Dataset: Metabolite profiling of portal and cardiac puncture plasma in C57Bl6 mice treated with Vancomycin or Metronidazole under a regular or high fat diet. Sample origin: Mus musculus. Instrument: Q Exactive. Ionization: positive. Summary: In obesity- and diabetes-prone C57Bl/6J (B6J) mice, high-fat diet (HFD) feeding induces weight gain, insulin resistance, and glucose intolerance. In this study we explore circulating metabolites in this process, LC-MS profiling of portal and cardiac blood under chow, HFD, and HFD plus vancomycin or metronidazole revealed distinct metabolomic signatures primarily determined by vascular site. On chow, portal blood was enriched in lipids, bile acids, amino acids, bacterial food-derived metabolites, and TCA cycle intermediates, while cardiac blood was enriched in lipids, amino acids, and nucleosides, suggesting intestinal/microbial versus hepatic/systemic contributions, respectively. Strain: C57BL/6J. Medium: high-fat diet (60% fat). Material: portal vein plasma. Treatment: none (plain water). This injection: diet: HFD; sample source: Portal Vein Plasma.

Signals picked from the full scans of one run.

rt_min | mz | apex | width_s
6.10 | 300.197 | 2.6e6 | 3
6.11 | 628.324 | 4.0e5 | 4
6.11 | 300.287 | 3.6e5 | 4
6.12 | 228.097 | 7.6e5 | 4
6.12 | 430.227 | 4.3e5 | 3
6.12 | 455.186 | 2.6e6 | 3
6.12 | 274.089 | 4.6e5 | 3
6.12 | 477.168 | 2.4e5 | 3
6.13 | 578.400 | 1.8e5 | 6
6.13 | 223.106 | 7.5e5 | 4
6.14 | 173.106 | 8.8e5 | 3
6.15 | 516.299 | 8.4e5 | 6
6.15 | 171.185 | 4.9e5 | 52
6.15 | 173.078 | 4.3e5 | 5
6.15 | 100.111 | 2.6e5 | 65
6.15 | 292.225 | 2.2e5 | 3
6.16 | 102.127 | 5.6e5 | 27
6.16 | 276.197 | 4.0e5 | 3
6.16 | 124.086 | 4.5e5 | 28
6.16 | 124.075 | 2.8e5 | 3
6.17 | 101.070 | 4.8e5 | 18
6.17 | 139.122 | 3.9e5 | 62
6.17 | 75.099 | 2.2e5 | 8
6.17 | 203.052 | 2.0e5 | 4
6.17 | 264.078 | 1.8e5 | 2
6.17 | 86.060 | 6.9e5 | 4
6.17 | 257.155 | 2.0e5 | 2
6.18 | 274.181 | 1.7e6 | 3
6.18 | 189.122 | 3.9e5 | 2
6.18 | 144.174 | 3.6e5 | 2
6.18 | 79.023 | 3.2e5 | 1
6.18 | 559.052 | 1.9e5 | 3
6.18 | 365.103 | 9.1e5 | 3
6.18 | 127.072 | 4.5e5 | 2
6.18 | 145.169 | 3.9e5 | 41
6.18 | 398.161 | 3.2e5 | 2
6.19 | 232.062 | 1.3e6 | 3
6.19 | 474.203 | 8.2e5 | 2
6.19 | 91.053 | 3.1e5 | 1
6.19 | 343.121 | 1.3e6 | 3
6.19 | 247.079 | 4.6e5 | 2
6.20 | 83.060 | 7.4e5 | 1
6.20 | 248.073 | 6.0e5 | 1
6.21 | 369.381 | 9.1e5 | 2
6.21 | 78.045 | 1.1e6 | 2
6.21 | 77.037 | 1.1e6 | 2
6.21 | 91.053 | 9.5e5 | 3
6.22 | 160.021 | 5.3e5 | 2
6.22 | 204.355 | 7.5e5 | 5
6.23 | 639.849 | 1.8e6 | 2
6.23 | 77.037 | 1.2e6 | 1
6.23 | 120.056 | 1.0e6 | 3
6.23 | 120.079 | 5.6e5 | 2
6.24 | 118.064 | 2.4e6 | 3
6.24 | 107.049 | 9.3e5 | 2
6.24 | 408.221 | 8.7e5 | 4
6.24 | 248.073 | 8.2e5 | 3
6.24 | 78.045 | 1.7e6 | 2
6.24 | 144.080 | 9.7e5 | 5
6.25 | 159.961 | 2.3e6 | 3
6.25 | 639.863 | 1.4e6 | 3
6.25 | 123.060 | 1.1e6 | 4
6.25 | 103.053 | 2.8e6 | 2
6.26 | 204.018 | 1.2e6 | 2
6.27 | 706.099 | 1.4e6 | 3
6.27 | 248.166 | 1.4e6 | 2
6.27 | 160.020 | 4.8e5 | 1
6.27 | 108.011 | 2.7e6 | 2
6.27 | 127.018 | 1.4e6 | 3
6.28 | 705.104 | 1.2e6 | 3
6.28 | 127.021 | 2.3e6 | 3
6.28 | 158.026 | 1.2e6 | 19
6.28 | 273.017 | 9.1e5 | 4
6.28 | 773.070 | 8.4e5 | 4
6.29 | 523.045 | 1.8e6 | 3
6.29 | 194.036 | 1.1e6 | 2
6.29 | 143.048 | 8.3e5 | 3
6.29 | 503.058 | 8.0e5 | 3
6.29 | 213.059 | 6.0e5 | 2
6.29 | 354.135 | 5.2e5 | 1
6.29 | 211.062 | 1.9e6 | 2
6.29 | 398.031 | 1.7e6 | 3
6.29 | 81.017 | 9.7e5 | 17
6.29 | 146.980 | 6.7e5 | 7
6.29 | 239.147 | 5.9e5 | 7
6.29 | 378.044 | 3.9e5 | 2
6.29 | 192.088 | 5.1e5 | 1
6.29 | 309.179 | 3.8e5 | 2
6.29 | 466.327 | 3.3e5 | 2
6.29 | 278.209 | 2.6e5 | 2
6.30 | 219.075 | 2.0e6 | 3
6.30 | 83.060 | 4.9e5 | 12
6.30 | 751.088 | 4.2e5 | 2
6.30 | 252.033 | 4.0e5 | 2
6.30 | 648.058 | 3.5e5 | 2
6.30 | 319.109 | 3.8e5 | 2
6.30 | 525.041 | 2.8e5 | 1
6.30 | 96.371 | 2.1e5 | 2
6.31 | 152.106 | 2.5e6 | 3
6.31 | 130.158 | 8.1e5 | 8
